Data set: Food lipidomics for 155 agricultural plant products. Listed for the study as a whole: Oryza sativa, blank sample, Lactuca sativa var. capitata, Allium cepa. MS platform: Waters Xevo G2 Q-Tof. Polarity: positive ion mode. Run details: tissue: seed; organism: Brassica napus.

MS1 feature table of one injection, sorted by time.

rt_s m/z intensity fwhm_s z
371 904.7804 8.4e2 8 -
371 792.6792 5.9e2 6 -
371 293.2033 4.3e2 4 -
371 1018.8358 4.0e2 8 -
371 119.0888 3.8e2 5 -
372 931.7747 7.6e2 18 1
372 754.6524 5.2e2 6 -
372 649.5786 1.7e3 11 1
372 930.7861 1.1e3 8 -
372 1025.8025 8.6e2 3 -
372 724.6219 6.3e2 8 -
372 187.1266 5.8e2 9 -
372 880.7009 5.1e2 4 -
372 698.6296 4.9e2 5 -
373 655.5810 1.4e3 4 -
373 669.6055 1.2e3 6 -
373 338.3387 9.3e2 5 -
373 656.5986 7.3e2 4 -
373 781.6620 6.1e2 5 -
373 928.7683 5.3e2 5 -
373 657.6028 5.1e2 5 -
373 720.6018 4.5e2 5 -
373 747.6133 3.8e2 4 -
373 416.3740 3.5e2 6 -
373 427.3728 1.8e3 11 -
373 724.6089 7.1e2 10 -
373 878.7244 5.8e2 3 -
373 932.7675 5.4e2 5 -
373 413.2716 3.7e2 12 -
373 978.8229 3.4e2 4 -
374 251.1814 1.9e3 6 -
374 144.9836 9.3e2 9 -
374 723.6454 7.8e2 6 -
374 418.2387 5.6e2 7 -
374 823.6350 5.2e2 6 -
374 781.6979 4.0e2 4 -
375 188.9544 1.8e3 6 -
375 954.7737 1.4e3 6 -
375 698.2508 7.6e2 4 -
375 958.7864 4.6e2 4 -
375 441.3855 3.2e2 7 -
375 982.8087 1.4e3 8 -
375 681.6047 1.3e3 6 -
375 444.4030 8.1e2 15 -
375 680.6072 7.9e2 4 -
376 780.6751 7.6e2 4 -
376 976.7735 5.8e2 5 -
376 428.3765 4.5e2 13 -
376 879.7438 4.1e2 8 -
377 904.7481 1.5e3 10 -
377 699.5775 1.4e3 5 -
377 906.7267 1.2e3 5 1
377 906.6910 7.7e2 5 -
377 809.6968 6.4e2 6 -
377 421.3240 5.1e2 6 -
377 252.1895 3.7e2 12 -
377 485.4371 3.5e2 9 -
377 648.6072 3.4e2 4 -
378 984.8236 7.4e2 8 -
378 762.6687 5.4e2 5 -
378 845.7074 5.2e2 9 -
378 712.6183 5.1e2 6 -
379 983.7969 1.1e3 5 1
379 309.2333 5.3e2 4 -
379 1030.8676 3.7e2 9 -
379 720.6380 1.1e3 5 1
379 164.9578 5.5e2 9 -
379 449.3434 5.1e2 6 -
379 854.7338 3.8e2 5 -
379 749.6611 3.7e2 5 -
380 399.3429 1.8e3 3 -
380 911.7582 8.0e2 4 -
380 207.1603 4.8e2 15 -
380 856.7064 4.3e2 2 -
380 226.1812 4.1e2 7 -
380 146.9814 4.1e2 8 -
380 849.6591 3.4e2 4 -
380 477.3693 1.3e3 3 -
380 766.6537 9.9e2 8 -
380 428.3647 8.1e2 4 -
380 872.5639 5.6e2 4 -
380 809.7100 5.4e2 9 -
380 763.6770 3.8e2 6 -
380 1071.0064 3.7e2 3 -
381 676.5909 9.3e2 4 -
381 844.7058 7.6e2 5 -
381 958.7820 7.0e2 5 1
381 708.6420 5.9e2 7 -
381 111.0911 5.3e2 3 -
381 166.9583 5.2e2 13 -
381 984.8426 4.9e2 3 -
381 190.9521 1.2e3 4 -
381 748.6422 9.6e2 6 1
381 780.6530 6.1e2 6 -
381 167.0344 5.2e2 4 -
381 978.8205 4.9e2 8 -
381 763.6480 4.6e2 6 -
381 114.0919 4.5e2 5 -
381 783.4666 4.2e2 6 -
381 244.1892 3.5e2 6 -
382 1003.8165 4.5e2 6 -
383 251.1837 1.8e3 8 -
383 228.1963 1.7e3 16 -
383 720.6473 9.3e2 3 -
383 783.4881 7.6e2 8 -
383 886.7310 7.0e2 4 -
383 710.6445 5.9e2 6 -
383 1056.8627 5.8e2 3 -
383 156.1140 3.8e2 4 -
383 767.6445 3.2e2 6 -
383 544.5034 7.5e2 5 -
383 920.7434 5.3e2 2 -
383 960.8127 4.0e2 12 -
383 834.6745 3.8e2 4 -
384 960.8309 4.7e2 5 -
384 804.6721 4.3e2 3 -
384 837.6664 1.5e3 4 -
384 517.2974 8.1e2 2 -
384 876.7113 4.1e2 4 -
384 821.6921 3.9e2 3 -
385 837.6394 9.1e2 3 -
385 982.8179 4.4e2 4 -
386 838.6539 9.4e2 5 -
386 444.3989 5.8e2 2 -
386 1060.9146 3.5e2 2 -
386 884.7234 1.4e3 3 -
386 834.7015 1.0e3 3 -
386 1002.8238 9.6e2 5 -
386 1001.8130 7.0e2 2 -
386 518.2996 5.6e2 3 -
386 857.7016 5.4e2 4 -
386 979.8245 5.3e2 3 -
386 928.7502 4.6e2 2 -
386 977.8166 4.1e2 4 -
386 519.2835 9.1e2 3 -
386 199.1713 5.5e2 3 -
386 880.7762 5.4e2 1 -
386 190.9576 1.9e3 27 -
386 680.6282 8.3e2 3 -
386 719.6236 8.2e2 1 -
386 544.4947 7.1e2 5 -
386 883.7193 5.5e2 1 -
386 400.3447 4.7e2 4 -
386 418.2393 4.7e2 4 -
386 117.0910 4.0e2 11 -
387 279.1576 1.2e3 8 -
387 1004.8580 5.4e2 3 -
387 572.5342 3.7e2 2 -
387 908.7923 3.5e2 2 -
387 911.7368 1.2e3 2 1
387 976.8138 7.9e2 7 -
387 267.1463 7.8e2 3 -
387 187.1234 5.8e2 2 -
387 981.7921 4.3e2 2 -
387 195.1254 8.6e2 1 -
387 477.3635 7.2e2 3 -
387 983.7844 6.3e2 3 -
387 293.1976 6.0e2 2 -
387 1003.8353 4.9e2 7 -
387 856.7124 4.8e2 2 -
387 719.6335 1.5e3 4 -
388 193.1447 1.0e3 2 -
388 338.3397 8.6e2 5 -
388 198.1582 4.6e2 2 -
388 171.1291 4.2e2 3 -
388 139.0435 3.8e2 4 -
388 880.7305 3.6e2 2 -
388 371.3123 8.6e2 2 -
388 444.3939 6.1e2 2 -
388 982.8380 5.6e2 3 -
388 441.2922 5.3e2 3 -
388 681.6073 4.0e2 1 -
388 149.0258 1.2e3 2 1
388 226.1790 1.0e3 2 -
388 123.9321 6.4e2 2 -
388 433.3450 5.1e2 4 -
388 219.1729 4.0e2 2 -
388 656.5791 3.8e2 5 -
388 427.3707 1.6e3 2 -
388 882.7247 1.4e3 10 -
388 887.7465 5.4e2 2 -
388 862.6966 4.7e2 7 -
388 1000.8241 4.6e2 2 -
388 1070.9972 3.7e2 4 -
389 228.1954 1.7e3 19 -
389 863.6759 1.1e3 3 -
389 958.8101 9.4e2 2 -
389 620.5722 8.0e2 5 1
389 720.6280 7.2e2 2 1
389 670.5905 5.9e2 2 -
389 856.7010 1.1e3 4 -
389 726.6276 1.1e3 5 -
389 193.1417 8.5e2 3 -
389 1009.8023 5.8e2 1 -
389 167.0348 5.4e2 5 -
389 433.3139 5.4e2 2 -
389 711.6274 4.5e2 2 -
389 1005.7926 3.8e2 2 -
389 957.7823 1.2e3 3 -
389 986.8335 1.0e3 3 1
389 960.8127 9.4e2 2 -
389 872.6957 8.5e2 2 -
389 947.7753 5.7e2 1 -
389 973.8165 5.2e2 2 -
389 477.3783 4.1e2 2 -
389 844.6920 3.7e2 3 -
389 706.6266 3.3e2 2 -
389 984.7985 1.5e3 2 -
389 928.7615 4.7e2 3 -
389 892.2105 4.5e2 5 -
389 924.7339 3.6e2 4 -
390 882.7081 1.6e3 5 -
390 371.3202 1.0e3 2 -
390 144.9872 9.3e2 2 -
390 720.6406 6.7e2 1 -
390 163.1302 4.3e2 3 -
390 478.3566 4.0e2 2 -
390 692.5997 1.4e3 2 -
390 151.0966 9.6e2 6 -
390 958.7978 8.6e2 4 1
390 668.6261 8.1e2 2 -
390 933.7670 7.8e2 8 1
390 572.5279 5.8e2 2 -
390 987.8225 5.0e2 2 -
390 865.6818 3.4e2 3 -
390 886.7488 1.5e3 2 -
390 635.5690 1.0e3 4 -
390 144.9790 8.5e2 2 -
390 906.7490 7.9e2 2 -
390 908.7342 5.6e2 3 -
390 906.7857 5.5e2 3 -
390 833.6821 5.2e2 2 -
390 961.8210 4.2e2 2 -
390 384.3469 3.4e2 1 -
391 129.1023 1.6e3 13 -
391 692.6226 1.4e3 3 1
391 982.8021 7.3e2 4 -
391 517.3025 7.1e2 2 -
391 908.7944 6.0e2 3 -
391 444.4073 5.3e2 2 -
391 450.3483 5.2e2 2 -
391 972.7758 3.8e2 4 -
391 207.1642 3.6e2 2 -
391 669.6197 1.4e3 1 -
391 418.2445 1.1e3 1 -
391 111.0902 1.0e3 2 -
391 400.3462 8.7e2 1 -
391 930.7798 6.2e2 2 1
391 913.7238 5.1e2 1 -
391 229.2011 4.8e2 2 -
391 723.5901 4.3e2 4 -
391 156.1140 4.2e2 3 -
391 187.1236 5.6e2 2 -
391 279.1609 1.1e3 3 -
391 863.6580 1.0e3 2 -
391 371.3050 7.5e2 4 -
391 449.3236 6.3e2 2 -
391 958.7852 5.7e2 3 -
391 570.5273 5.3e2 2 -
391 142.9393 4.9e2 2 -
392 519.2892 8.7e2 5 -
392 237.1694 7.5e2 4 -
392 309.2261 7.5e2 3 -
392 723.6084 5.2e2 1 -
392 636.5767 4.8e2 2 -
392 977.8022 4.5e2 3 -
392 177.1657 4.4e2 2 -
392 198.1612 4.3e2 3 -
392 711.6395 1.2e3 3 -
392 883.7277 7.3e2 2 1
392 654.5824 6.7e2 3 -
392 139.0438 5.0e2 3 -
392 441.2934 4.3e2 2 -
392 902.7586 4.2e2 2 -
392 433.3328 4.1e2 1 -
392 795.6613 4.0e2 3 -
392 199.1688 7.6e2 9 -
392 978.8048 6.4e2 4 -
392 400.3340 6.1e2 1 -
392 251.1830 1.8e3 11 -
392 719.6202 1.4e3 5 -
392 671.6160 1.3e3 4 -
392 517.2942 1.2e3 2 -
392 982.8176 9.6e2 3 -
392 444.3981 8.5e2 2 -
392 338.3328 7.3e2 2 -
392 1003.8308 7.2e2 3 -
392 861.7310 6.2e2 5 -
392 407.3677 5.8e2 6 -
392 833.7003 3.8e2 2 -
393 425.3723 1.1e3 3 -
393 985.8069 1.1e3 3 -
393 103.1124 9.5e2 9 -
393 794.6906 6.7e2 6 -
393 171.1296 5.9e2 2 -
393 428.3718 5.7e2 9 -
393 1028.8571 5.4e2 2 -
393 371.3279 3.8e2 2 -
393 957.7907 1.5e3 7 -
393 977.8448 5.0e2 3 -
393 329.0039 5.0e2 2 -
393 832.7087 3.8e2 3 -
393 939.7710 3.8e2 5 -
393 632.5987 7.9e2 4 -
393 1000.8066 7.4e2 10 -
393 848.7078 6.0e2 3 -
393 400.3535 5.7e2 6 -
393 988.8260 4.8e2 5 -
393 712.6350 4.6e2 3 -
393 860.7181 9.7e2 3 1
393 982.7825 9.2e2 1 -
393 978.8518 8.8e2 2 -
393 413.2625 7.9e2 2 -
393 426.3858 3.4e2 4 -
394 671.5921 6.5e2 3 -
394 477.3643 6.2e2 10 -
394 167.0353 5.3e2 4 -
394 207.1573 4.8e2 4 -
394 219.1728 4.4e2 1 -
394 632.5749 4.1e2 3 -
394 187.1286 3.9e2 6 -
394 144.9826 8.9e2 8 -
394 949.7611 8.8e2 4 1
394 794.6814 6.7e2 4 -
394 832.6875 3.5e2 5 -
395 986.8426 9.9e2 3 -
395 988.8490 3.5e2 6 -
396 1002.8327 1.2e3 11 -
396 987.7958 6.7e2 7 -
396 633.5763 6.5e2 3 -
396 988.8673 4.7e2 4 -
396 226.1768 4.2e2 4 -
396 978.8281 8.7e2 4 1
396 737.6518 7.5e2 5 -
396 673.5720 7.1e2 8 -
396 782.6904 3.8e2 3 -
396 689.5426 3.7e2 7 -
396 102.0932 3.6e2 10 -
396 405.2628 3.3e2 6 -
397 395.3588 5.2e2 3 -
397 785.5032 4.4e2 8 -
397 737.6825 4.3e2 5 -
397 965.7655 4.2e2 5 -
397 1047.8706 3.5e2 5 -
397 251.1859 1.5e3 6 -
397 810.7076 9.3e2 6 -
397 633.5802 9.1e2 2 -
397 1004.8643 7.9e2 5 -
397 710.6427 4.9e2 6 -
397 838.5089 3.8e2 4 -
398 834.2306 1.8e3 4 1
398 420.3224 1.7e3 3 -
398 701.5927 1.3e3 10 -
398 838.7081 1.2e3 6 1
398 750.6775 9.8e2 5 -
398 858.7308 7.4e2 3 -
398 418.2453 5.4e2 6 -
398 928.7819 5.4e2 4 -
398 485.4320 3.7e2 3 -
399 984.7844 1.0e3 4 -
399 207.1558 7.4e2 5 -
399 1003.8235 6.4e2 7 -
399 927.7491 5.5e2 7 -
399 674.5643 5.2e2 7 -
399 157.1349 4.6e2 9 -
399 833.2348 1.7e3 4 -
399 237.1725 5.7e2 5 -
399 195.1278 5.1e2 4 -
399 198.1620 4.3e2 3 -
399 906.7754 4.2e2 3 -
399 810.7409 3.8e2 3 -
400 913.7630 1.7e3 11 -
400 279.1564 1.0e3 9 -
400 927.7858 8.4e2 8 -
400 1004.8156 6.9e2 6 -
400 400.3466 5.6e2 3 -
400 852.7212 5.3e2 5 -
400 848.7360 3.6e2 7 -
400 864.7294 1.3e3 6 -
400 717.5703 5.5e2 9 -
401 709.6514 1.7e3 7 -
401 694.4550 8.8e2 6 -
401 768.6684 7.9e2 8 -
401 966.7843 6.3e2 3 -
401 764.6903 6.1e2 4 -
401 783.4888 4.4e2 4 -
402 723.6574 1.1e3 4 -
402 737.6933 7.9e2 4 -
402 338.3385 7.3e2 9 -
402 167.0336 5.2e2 4 -
402 981.8349 4.0e2 9 -
402 1060.9095 1.7e3 6 -
402 678.5962 9.9e2 4 -
402 449.3361 9.8e2 16 -
402 1004.8330 9.7e2 4 -
402 914.7618 6.9e2 3 -
402 757.5539 6.3e2 4 -
402 1010.8071 5.6e2 3 -
402 956.8045 5.5e2 5 1
402 1012.8263 4.3e2 6 -
